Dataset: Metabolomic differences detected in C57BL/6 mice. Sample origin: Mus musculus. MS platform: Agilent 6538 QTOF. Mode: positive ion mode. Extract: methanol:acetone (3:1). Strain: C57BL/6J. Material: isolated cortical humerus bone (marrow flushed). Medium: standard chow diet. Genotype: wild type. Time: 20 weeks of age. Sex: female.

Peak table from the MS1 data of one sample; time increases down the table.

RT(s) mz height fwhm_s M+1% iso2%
273 317.847 1.5e3 16 - -
273 286.906 1.4e3 16 - -
273 168.156 1.3e3 19 - -
274 684.886 6.8e3 10 57 -
274 214.136 4.0e3 11 - -
274 681.895 2.3e3 15 - -
274 243.915 1.6e3 10 - -
274 377.801 1.5e3 8 - -
274 713.902 1.4e3 12 - -
274 376.930 1.4e3 12 - -
274 713.391 1.3e3 10 - -
275 676.393 7.0e3 10 76 -
275 400.174 3.3e3 8 - -
275 396.966 2.3e3 16 - -
275 144.079 2.3e3 7 - -
275 303.868 1.9e3 18 - -
275 359.829 1.7e3 19 - -
275 687.929 1.4e3 8 82 -
275 163.125 1.3e3 20 - -
275 531.240 1.3e3 15 - -
275 534.258 1.3e3 20 - -
275 388.845 1.1e3 8 - -
275 549.233 1.1e3 16 - -
277 690.878 4.7e3 11 96 -
277 393.185 3.8e3 7 - -
277 176.141 2.9e3 20 - -
277 373.205 2.7e3 8 - -
277 171.032 2.6e3 5 - -
277 339.009 2.3e3 7 - -
277 362.182 2.0e3 8 - -
277 525.229 1.7e3 29 - -
277 503.251 1.3e3 20 - -
277 555.240 1.1e3 10 - -
278 208.112 5.4e3 11 - -
278 740.460 4.1e3 11 45 -
278 768.487 3.4e3 12 42 -
278 213.144 1.7e3 14 - -
278 115.048 1.6e3 7 - -
278 390.912 1.5e3 11 - -
278 349.176 1.4e3 16 - -
278 803.369 1.3e3 8 - -
278 307.925 1.3e3 5 - -
278 381.719 1.1e3 5 - -
279 107.045 6.1e3 7 - -
279 740.451 3.8e3 11 - -
279 113.105 3.5e3 15 - -
279 679.916 3.2e3 10 61 -
279 393.323 2.5e3 5 - -
279 230.155 2.1e3 8 - -
279 680.415 1.7e3 10 - -
279 161.101 1.6e3 29 - -
279 503.243 1.3e3 11 - -
281 671.932 4.6e3 12 81 -
281 457.268 3.5e3 7 53 -
281 533.254 3.3e3 18 - -
281 685.942 2.7e3 10 69 -
281 699.406 2.3e3 11 - -
281 477.233 2.2e3 20 - -
281 463.274 1.8e3 22 - -
281 257.990 1.8e3 5 - -
281 695.924 1.7e3 18 - -
281 153.133 1.5e3 12 - -
281 703.385 1.2e3 10 - -
281 714.878 1.2e3 10 - -
282 585.369 5.2e3 8 47 -
282 706.395 4.9e3 14 77 -
282 156.135 3.1e3 12 - -
282 599.386 2.4e3 7 - -
282 462.264 2.1e3 22 - -
282 501.232 1.8e3 14 - -
282 507.237 1.7e3 22 - -
282 858.494 1.7e3 11 - -
282 785.402 1.4e3 7 - -
283 133.028 5.9e3 5 - -
283 347.287 5.0e3 10 - -
283 217.097 4.0e3 19 - -
283 290.120 3.0e3 8 - -
283 129.098 2.6e3 11 - -
283 511.271 2.4e3 25 - -
283 145.166 2.3e3 22 - -
283 161.106 1.6e3 19 - -
283 499.217 1.6e3 7 - -
283 283.066 1.2e3 12 - -
285 509.252 5.1e3 20 28 -
285 139.910 4.3e3 23 - -
285 205.063 4.3e3 56 - -
285 489.290 4.2e3 15 - -
285 214.222 3.6e3 11 - -
285 354.204 3.5e3 11 - -
285 774.534 3.1e3 11 45 -
285 356.223 2.9e3 11 - -
285 135.098 2.1e3 16 - -
285 282.043 2.0e3 19 - -
285 371.159 1.7e3 40 - -
285 445.263 1.6e3 11 - -
285 796.513 1.5e3 7 - -
285 274.784 1.4e3 18 - -
285 484.241 1.2e3 12 - -
286 521.331 5.9e3 8 35 40
286 698.404 5.4e3 12 100 -
286 317.153 4.4e3 11 - -
286 770.503 3.8e3 11 46 -
286 114.088 3.6e3 44 - -
286 307.254 3.4e3 8 - -
286 776.548 3.2e3 11 54 -
286 772.512 1.9e3 12 - -
286 707.394 1.9e3 10 - -
286 834.489 1.7e3 11 - -
286 459.241 1.7e3 14 - -
286 116.887 1.6e3 11 - -
286 313.269 1.6e3 27 - -
286 345.850 1.2e3 14 - -
286 361.825 1.2e3 23 - -
288 103.127 4.6e3 34 - -
288 810.492 3.9e3 8 44 -
288 836.509 3.6e3 14 - -
288 752.547 3.3e3 15 48 -
288 746.501 2.8e3 5 40 -
288 479.241 2.7e3 11 - -
288 201.226 2.7e3 12 - -
288 339.284 2.5e3 12 - -
288 449.293 2.5e3 27 - -
288 465.342 2.1e3 15 - -
288 285.900 2.1e3 30 - -
288 337.270 2.0e3 18 - -
288 183.038 1.7e3 19 - -
288 175.118 1.6e3 33 - -
288 186.190 1.5e3 5 - -
288 288.765 1.4e3 41 - -
288 227.939 1.3e3 22 - -
288 180.147 1.1e3 26 - -
289 768.544 6.4e3 12 - -
289 750.535 5.4e3 11 43 -
289 188.069 3.9e3 12 - -
289 287.932 3.2e3 19 - -
289 483.239 3.2e3 22 - -
289 305.154 2.9e3 75 - -
289 158.114 2.8e3 18 - -
289 808.473 2.4e3 12 60 -
289 141.134 2.3e3 20 - -
289 153.116 1.8e3 10 - -
289 289.930 1.7e3 12 - -
289 824.452 1.6e3 10 - -
289 273.954 1.5e3 23 - -
289 376.970 1.4e3 19 - -
289 838.522 1.3e3 14 - -
290 229.976 5.1e3 20 - -
290 192.020 5.0e3 14 - -
290 421.267 4.8e3 27 - -
290 784.486 4.1e3 12 - -
290 157.166 3.2e3 16 - -
290 762.492 2.5e3 10 - -
290 707.958 2.2e3 11 93 -
290 360.998 2.1e3 22 - -
290 343.854 1.8e3 19 - -
290 852.484 1.5e3 11 - -
290 894.465 1.3e3 8 - -
292 271.960 5.7e3 18 - -
292 693.944 4.3e3 11 63 -
292 414.698 4.1e3 7 68 -
292 740.517 2.9e3 8 - -
292 447.283 2.5e3 26 - -
292 351.122 2.0e3 20 - -
292 395.222 1.9e3 10 - -
292 701.928 1.4e3 8 - -
293 784.476 6.0e3 11 37 -
293 712.388 3.2e3 12 51 -
293 702.426 2.1e3 11 - -
293 744.545 2.1e3 10 - -
293 297.811 1.5e3 48 - -
293 140.140 1.4e3 16 - -
293 742.525 1.4e3 8 - -
293 149.110 1.2e3 82 - -
294 198.121 3.2e3 16 - -
294 213.139 2.0e3 22 - -
294 195.972 1.9e3 10 - -
294 296.289 1.8e3 54 - -
294 268.257 1.4e3 5 - -
294 299.807 1.4e3 54 - -
294 181.995 1.1e3 10 - -
296 461.263 5.6e3 14 - -
296 123.939 3.5e3 53 - -
296 357.209 3.4e3 15 - -
296 728.406 3.2e3 10 65 -
296 355.043 1.6e3 11 - -
297 720.421 3.7e3 8 73 -
297 153.120 1.6e3 10 - -
297 732.457 1.2e3 10 - -
297 208.147 1.1e3 25 - -
298 109.081 1.7e3 18 - -
298 214.136 1.2e3 7 - -
300 135.102 2.0e3 16 - -
300 388.708 1.6e3 59 - -
300 721.542 1.1e3 22 - -
301 107.070 3.0e3 34 - -
301 144.045 2.5e3 12 - -
301 198.860 1.7e3 20 - -
302 126.089 5.8e3 79 - -
302 460.262 4.4e3 48 - -
302 501.248 2.1e3 15 - -
